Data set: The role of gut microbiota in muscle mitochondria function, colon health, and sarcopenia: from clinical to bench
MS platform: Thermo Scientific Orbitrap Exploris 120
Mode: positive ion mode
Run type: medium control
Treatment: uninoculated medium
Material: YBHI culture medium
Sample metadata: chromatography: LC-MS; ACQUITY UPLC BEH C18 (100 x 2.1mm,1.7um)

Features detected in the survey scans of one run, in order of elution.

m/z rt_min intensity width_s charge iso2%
541.3 4.18 2.5e6 3 1 -
324.1 4.18 2.2e6 4 - -
430.2 4.18 2.0e6 3 - -
272.1 4.18 1.4e6 3 - -
403.1 4.18 8.9e5 4 - -
487.3 4.18 7.2e5 3 - -
571.2 4.18 6.9e5 5 - -
804.4 4.18 6.8e5 4 1 -
112.1 4.18 6.5e5 3 - -
326.2 4.18 4.8e5 4 1 -
344.1 4.18 4.7e5 3 - -
665.3 4.18 3.6e5 4 - -
537.3 4.18 3.4e5 6 - -
470.2 4.18 2.9e5 4 - -
725.4 4.18 2.7e5 4 - -
376.2 4.19 2.8e6 5 - -
345.2 4.19 1.8e6 4 - -
661.3 4.19 1.8e6 4 1 10
335.1 4.19 1.5e6 3 - -
632.2 4.19 1.4e6 3 - -
260.2 4.19 1.2e6 5 - -
483.3 4.19 6.7e5 5 1 -
306.2 4.19 5.7e5 5 - -
849.4 4.19 5.1e5 5 - -
263.7 4.19 5.0e5 3 - -
849.9 4.19 4.8e5 4 - -
499.1 4.19 4.5e5 3 1 -
526.3 4.19 4.4e5 7 - -
730.3 4.19 4.1e5 5 - -
792.3 4.19 3.0e5 3 - -
884.4 4.19 3.0e5 3 - -
398.2 4.19 2.3e5 6 - -
679.3 4.20 2.9e6 3 1 7
640.3 4.20 2.5e6 3 1 -
683.4 4.20 1.7e6 3 1 -
501.7 4.20 1.1e6 3 - -
584.3 4.20 9.6e5 5 - -
275.2 4.20 9.1e5 4 - -
895.4 4.20 7.7e5 2 - -
874.4 4.20 6.9e5 3 1 24
73.0 4.20 6.2e5 3 - -
489.3 4.20 6.1e5 4 - -
643.3 4.20 4.9e5 3 - -
489.8 4.20 4.8e5 3 - -
869.4 4.20 4.2e5 6 1 -
567.2 4.20 3.7e5 3 - -
591.3 4.20 3.7e5 7 1 -
312.7 4.20 3.4e5 5 - -
677.2 4.20 3.0e5 5 - -
1131.5 4.20 2.4e5 4 - -
289.2 4.21 2.8e6 3 - -
631.3 4.21 1.2e6 3 - -
432.2 4.21 1.1e6 9 - -
503.3 4.21 8.7e5 7 - -
200.1 4.21 8.1e5 3 - -
391.2 4.21 8.0e5 3 - -
438.2 4.21 7.7e5 3 - -
660.8 4.21 6.7e5 3 - -
449.2 4.21 6.7e5 3 - -
322.2 4.21 5.8e5 3 1 -
457.2 4.21 5.5e5 6 - -
129.1 4.21 5.0e5 3 - -
395.2 4.21 5.0e5 2 1 -
1072.5 4.21 4.7e5 4 1 -
395.7 4.21 3.6e5 7 - -
695.2 4.21 3.6e5 4 - -
367.2 4.21 3.5e5 9 - -
538.2 4.21 3.2e5 5 - -
311.7 4.21 3.1e5 6 - -
564.3 4.21 2.8e5 5 - -
761.3 4.21 2.4e5 3 - -
364.1 4.23 2.4e6 3 - -
290.1 4.23 2.2e6 3 - -
361.2 4.23 1.6e6 5 - -
327.7 4.23 1.2e6 3 1 -
440.3 4.23 9.7e5 6 1 -
383.2 4.23 9.2e5 4 - -
201.1 4.23 7.6e5 3 - -
433.2 4.23 6.5e5 3 - -
465.3 4.23 6.3e5 3 - -
1054.5 4.23 5.5e5 4 1 -
448.2 4.23 5.4e5 3 - -
288.2 4.23 5.1e5 3 - -
652.3 4.23 4.7e5 11 - -
721.4 4.23 4.4e5 3 - -
152.1 4.23 4.1e5 3 - -
689.3 4.23 3.7e5 4 - -
736.3 4.23 3.6e5 5 - -
536.7 4.23 3.1e5 4 - -
859.4 4.23 3.0e5 7 - -
354.2 4.23 2.9e5 3 - -
504.3 4.24 3.4e6 3 1 -
788.4 4.24 2.5e6 3 1 15
494.3 4.24 2.1e6 7 1 -
247.7 4.24 1.4e6 11 - -
372.2 4.24 7.5e5 8 - -
397.1 4.24 7.4e5 3 - -
550.2 4.24 6.1e5 4 - -
568.2 4.24 5.8e5 3 - -
554.3 4.24 5.8e5 4 - -
731.4 4.24 5.6e5 3 - -
361.7 4.24 4.9e5 4 - -
732.3 4.24 4.3e5 5 - -
204.1 4.24 4.1e5 5 - -
404.2 4.24 3.5e5 6 - -
314.1 4.24 3.3e5 5 - -
220.6 4.24 3.0e5 7 - -
541.8 4.24 2.3e5 5 - -
600.3 4.25 3.0e6 3 1 -
669.4 4.25 3.0e6 3 1 -
419.2 4.25 1.3e6 3 - -
239.1 4.25 8.8e5 6 - -
335.2 4.25 8.0e5 4 - -
857.4 4.25 5.3e5 4 - -
789.9 4.25 4.5e5 3 - -
836.4 4.25 4.5e5 3 1 -
1022.5 4.25 3.9e5 3 - -
331.7 4.25 3.0e5 4 - -
297.1 4.25 3.0e5 5 - -
785.4 4.26 2.0e6 3 1 -
521.3 4.26 1.8e6 3 - -
406.2 4.26 1.8e6 3 - -
521.8 4.26 1.0e6 3 - -
1041.5 4.26 9.9e5 3 1 -
405.2 4.26 8.4e5 6 - -
312.2 4.26 6.9e5 5 - -
400.2 4.26 6.6e5 3 - -
156.6 4.26 6.6e5 5 - -
428.2 4.26 5.9e5 4 - -
442.2 4.26 5.8e5 4 - -
71.6 4.26 5.2e5 3 - -
777.4 4.26 4.5e5 3 1 -
469.2 4.26 4.2e5 5 - -
777.9 4.26 3.8e5 4 - -
586.3 4.26 3.8e5 3 - -
258.1 4.27 3.7e6 3 - -
498.2 4.27 2.0e6 3 - -
238.0 4.27 1.4e6 3 - -
445.2 4.27 1.4e6 3 - -
533.3 4.27 1.3e6 4 - -
302.2 4.27 1.2e6 7 - -
717.3 4.27 9.5e5 2 - -
313.0 4.27 6.1e5 6 - -
533.8 4.27 5.2e5 5 - -
497.3 4.27 5.1e5 5 - -
616.3 4.27 5.1e5 4 - -
818.4 4.27 5.0e5 3 - -
678.8 4.27 4.8e5 3 1 -
274.1 4.27 4.6e5 7 - -
1023.4 4.27 4.4e5 3 - -
678.3 4.27 4.3e5 3 - -
514.2 4.27 3.8e5 4 - -
723.3 4.27 2.5e5 3 - -
497.7 4.28 1.4e6 4 1 -
333.2 4.28 1.2e6 5 - -
301.2 4.28 1.1e6 3 - -
403.1 4.28 6.5e5 3 - -
443.3 4.28 6.0e5 3 - -
654.1 4.28 5.9e5 3 - -
424.2 4.28 5.7e5 4 - -
223.1 4.28 5.4e5 5 - -
558.2 4.28 4.2e5 4 - -
589.3 4.28 4.1e5 5 1 -
685.3 4.28 3.9e5 5 - -
926.4 4.28 3.8e5 6 1 26
599.3 4.29 1.0e6 6 - -
296.2 4.29 9.5e5 4 - -
330.2 4.29 8.7e5 3 - -
502.2 4.29 8.5e5 3 - -
542.3 4.29 7.8e5 4 - -
255.1 4.29 7.7e5 5 - -
908.4 4.29 4.5e5 3 - -
298.2 4.29 4.0e5 6 - -
429.7 4.29 2.6e5 3 - -
434.2 4.29 2.6e5 15 - -
347.2 4.30 3.7e6 3 - -
262.1 4.30 3.7e6 3 - -
722.3 4.30 3.0e6 3 1 13
518.2 4.30 1.0e6 9 - -
618.3 4.30 1.0e6 3 - -
331.2 4.30 1.0e6 4 - -
709.3 4.30 9.4e5 3 1 -
402.2 4.30 7.8e5 5 - -
810.3 4.30 7.4e5 3 1 -
356.1 4.30 7.1e5 3 - -
371.7 4.30 6.9e5 3 - -
862.4 4.30 5.3e5 7 1 -
697.3 4.30 4.3e5 3 1 23
758.4 4.30 2.9e5 8 - -
307.1 4.30 2.7e5 10 - -
461.3 4.30 2.6e5 7 - -
677.3 4.30 2.5e5 7 - -
588.8 4.30 2.5e5 5 - -
298.7 4.30 2.2e5 7 - -
1136.5 4.32 1.6e6 3 1 -
808.4 4.32 1.4e6 3 - -
378.1 4.32 8.0e5 3 - -
488.1 4.32 6.6e5 2 - -
655.3 4.32 4.5e5 4 - -
506.2 4.32 2.6e5 3 - -
